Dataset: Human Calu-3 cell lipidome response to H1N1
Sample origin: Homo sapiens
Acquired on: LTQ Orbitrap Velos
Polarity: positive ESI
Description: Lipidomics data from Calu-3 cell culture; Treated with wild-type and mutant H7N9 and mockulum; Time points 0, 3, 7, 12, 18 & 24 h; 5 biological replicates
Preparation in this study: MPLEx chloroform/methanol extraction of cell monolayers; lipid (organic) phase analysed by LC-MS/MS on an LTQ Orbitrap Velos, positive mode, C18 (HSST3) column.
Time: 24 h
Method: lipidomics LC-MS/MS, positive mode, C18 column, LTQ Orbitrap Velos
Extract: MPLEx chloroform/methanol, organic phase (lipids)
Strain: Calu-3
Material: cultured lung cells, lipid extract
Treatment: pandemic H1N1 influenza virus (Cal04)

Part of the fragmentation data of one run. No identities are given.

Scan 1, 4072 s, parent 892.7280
# TOP (70-100%)
184.070
# MID (10-30%)
93.069; 95.084; 109.100; 121.099; 135.115
# LOW (0-10%)
107.084; 133.099; 146.980; 597.479

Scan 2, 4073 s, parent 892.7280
# TOP (70-100%)
833.632
# MID (10-30%)
709.702; 875.656
# LOW (0-10%)
184.061; 597.472; 769.823; 794.612; 832.576; 834.698; 874.339

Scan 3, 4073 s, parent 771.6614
# TOP (70-100%)
599.518; 753.602
# HIGH (30-70%)
294.358; 487.657; 673.479; 712.697; 713.955; 762.423
# MID (10-30%)
486.356; 693.712

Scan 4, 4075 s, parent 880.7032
# TOP (70-100%)
184.000
# HIGH (30-70%)
821.675; 837.726
# MID (10-30%)
283.196; 284.170; 311.336; 739.709; 820.700
# LOW (0-10%)
255.253; 312.271

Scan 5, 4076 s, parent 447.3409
# TOP (70-100%)
289.259
# HIGH (30-70%)
387.158; 388.186; 429.322; 430.491
# MID (10-30%)
249.306; 293.197; 321.285; 391.326; 431.216

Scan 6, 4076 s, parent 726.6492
# TOP (70-100%)
95.084
# HIGH (30-70%)
109.100; 123.115; 453.387
# MID (10-30%)
97.100; 127.110; 137.130; 155.141; 467.402; 481.419

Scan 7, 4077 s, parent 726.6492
# TOP (70-100%)
453.404; 481.447
# HIGH (30-70%)
467.425; 509.493; 523.513; 537.507
# MID (10-30%)
439.411; 495.484; 551.548; 565.633

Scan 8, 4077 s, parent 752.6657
# TOP (70-100%)
453.387
# HIGH (30-70%)
95.084; 465.387; 467.402; 479.402; 481.418; 493.418; 507.433; 563.495; 591.525

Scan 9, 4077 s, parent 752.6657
# TOP (70-100%)
453.412
# HIGH (30-70%)
467.447; 479.459; 481.462; 493.481; 507.469; 535.482; 563.566; 591.579; 735.669

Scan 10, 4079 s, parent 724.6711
# TOP (70-100%)
361.268; 706.696
# HIGH (30-70%)
364.256
# MID (10-30%)
95.084; 119.084; 129.052; 203.176; 266.280; 313.269; 451.406

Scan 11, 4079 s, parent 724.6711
# TOP (70-100%)
364.265; 451.447; 689.676; 706.733; 707.695
# HIGH (30-70%)
313.253
# MID (10-30%)
361.264; 666.578; 681.524
# LOW (0-10%)
425.362

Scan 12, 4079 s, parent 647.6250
# TOP (70-100%)
97.100
# HIGH (30-70%)
111.115
# MID (10-30%)
95.084; 109.100; 123.115; 125.131; 647.623
# LOW (0-10%)
137.130; 239.233; 297.274

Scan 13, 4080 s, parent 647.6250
# TOP (70-100%)
391.411
# HIGH (30-70%)
373.413
# LOW (0-10%)
165.103; 219.167; 233.188; 247.209; 261.231; 275.255; 297.266; 441.290

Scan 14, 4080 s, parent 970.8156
# TOP (70-100%)
184.071
# MID (10-30%)
390.029
# LOW (0-10%)
112.987; 197.076; 300.011; 313.271; 670.683; 915.782; 925.139; 954.362

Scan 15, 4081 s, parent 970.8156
# TOP (70-100%)
952.345
# HIGH (30-70%)
935.030; 953.008; 953.898
# MID (10-30%)
527.693; 537.680; 643.649; 787.700; 909.983; 910.939

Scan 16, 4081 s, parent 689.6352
# TOP (70-100%)
95.084
# HIGH (30-70%)
97.100; 109.100; 123.115
# MID (10-30%)
93.069; 111.115; 121.099; 135.115; 689.630
# LOW (0-10%)
137.131

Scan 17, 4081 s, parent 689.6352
# TOP (70-100%)
377.383
# HIGH (30-70%)
433.436
# MID (10-30%)
239.266; 265.175; 321.365; 349.391; 359.337; 405.355; 615.624; 671.705

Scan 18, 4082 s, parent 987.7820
# TOP (70-100%)
969.952
# HIGH (30-70%)
390.067; 902.837; 927.648; 928.675; 929.803; 969.085
# MID (10-30%)
538.640; 903.651; 958.234

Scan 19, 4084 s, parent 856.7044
# TOP (70-100%)
183.994
# MID (10-30%)
537.504
# LOW (0-10%)
184.941; 592.632; 715.776

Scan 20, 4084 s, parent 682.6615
# TOP (70-100%)
665.524
# MID (10-30%)
264.193; 297.168; 369.188; 371.342; 429.258; 537.655; 563.758; 584.517; 609.285

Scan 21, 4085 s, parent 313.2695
# TOP (70-100%)
313.269
# MID (10-30%)
95.084; 257.244
# LOW (0-10%)
97.100; 103.074; 109.100; 111.115; 123.115; 137.131; 239.233

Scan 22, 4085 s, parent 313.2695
# TOP (70-100%)
239.220; 257.276
# MID (10-30%)
83.093; 95.068; 109.107; 123.098; 137.078; 221.265
# LOW (0-10%)
125.112; 295.218

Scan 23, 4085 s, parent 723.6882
# TOP (70-100%)
364.313; 681.569; 706.633
# MID (10-30%)
183.982; 361.334; 597.522; 599.607; 705.670; 707.533
# LOW (0-10%)
665.641

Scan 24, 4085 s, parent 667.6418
# TOP (70-100%)
97.100; 311.290; 314.273; 667.644
# HIGH (30-70%)
95.084; 111.115; 239.233; 240.237; 312.293; 313.269

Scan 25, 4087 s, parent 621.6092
# TOP (70-100%)
621.608
# HIGH (30-70%)
95.084; 97.100; 109.100
# MID (10-30%)
99.115; 111.115; 113.131; 123.115; 239.233; 297.274

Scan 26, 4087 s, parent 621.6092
# TOP (70-100%)
155.093; 309.359
# HIGH (30-70%)
141.105; 225.242; 281.281; 297.318; 565.412
# MID (10-30%)
239.293; 253.294; 263.206

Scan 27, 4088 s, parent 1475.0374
# TOP (70-100%)
873.446; 875.625; 1458.117
# HIGH (30-70%)
339.191; 599.498; 626.797; 872.423; 876.427; 881.416; 1317.370

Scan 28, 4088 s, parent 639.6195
# TOP (70-100%)
283.326
# HIGH (30-70%)
508.203; 573.350; 621.714; 622.518; 631.656
# MID (10-30%)
397.221; 452.361; 468.468; 583.345

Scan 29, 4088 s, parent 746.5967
# TOP (70-100%)
183.974
# MID (10-30%)
185.077
# LOW (0-10%)
483.415; 491.486; 606.661; 624.670; 649.615; 687.414; 728.191; 729.896

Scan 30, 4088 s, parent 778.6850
# TOP (70-100%)
184.071
# MID (10-30%)
95.084; 185.074; 479.401
# LOW (0-10%)
97.100; 109.100; 121.100; 124.998; 135.115; 186.075
